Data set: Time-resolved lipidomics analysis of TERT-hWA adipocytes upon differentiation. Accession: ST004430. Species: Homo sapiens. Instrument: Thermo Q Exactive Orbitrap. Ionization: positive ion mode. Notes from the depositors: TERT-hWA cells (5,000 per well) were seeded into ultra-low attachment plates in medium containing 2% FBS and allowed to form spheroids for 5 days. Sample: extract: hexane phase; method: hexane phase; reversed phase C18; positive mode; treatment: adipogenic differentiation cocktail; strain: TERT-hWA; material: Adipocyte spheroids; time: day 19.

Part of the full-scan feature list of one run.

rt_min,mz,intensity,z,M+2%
32.24,434.7805,5.6e4,-,-
32.29,336.1290,1.9e5,-,-
32.29,271.1155,1.2e5,-,-
32.29,283.1519,9.5e4,-,-
32.29,422.2903,5.5e4,-,-
32.29,322.1864,4.6e4,-,-
32.33,309.2040,2.9e5,-,-
32.33,546.8320,1.9e5,-,-
32.33,466.8756,1.6e5,-,-
32.33,602.8506,1.0e5,-,-
32.33,585.3761,5.1e4,-,-
32.37,478.8445,2.2e5,-,-
32.37,293.1732,9.2e4,-,-
32.37,320.3162,7.3e4,-,-
32.37,283.1755,6.7e4,-,-
32.37,468.8726,6.2e4,-,-
32.37,701.2553,4.5e4,-,-
32.42,469.3297,1.5e5,-,-
32.42,480.8413,1.4e5,-,-
32.42,568.3255,6.0e4,-,-
32.42,371.1015,4.5e4,-,-
32.46,393.2981,2.6e5,-,-
32.46,505.8637,1.4e5,-,-
32.46,425.2153,1.1e5,-,-
32.46,335.1748,1.0e5,-,-
32.46,616.8163,9.2e4,-,-
32.46,320.2434,4.2e4,-,-
32.50,311.9294,2.3e5,-,-
32.50,709.8258,7.4e4,-,-
32.50,439.8724,6.8e4,-,-
32.50,437.3463,4.4e4,-,-
32.55,269.2102,1.5e5,-,-
32.55,261.1102,1.2e5,-,-
32.55,286.9075,1.0e5,-,-
32.55,443.3348,8.7e4,-,-
32.55,388.2546,7.7e4,-,-
32.55,295.1518,7.1e4,-,-
32.55,485.3596,4.5e4,-,-
32.55,256.0795,4.4e4,-,-
32.59,490.8699,2.9e5,-,-
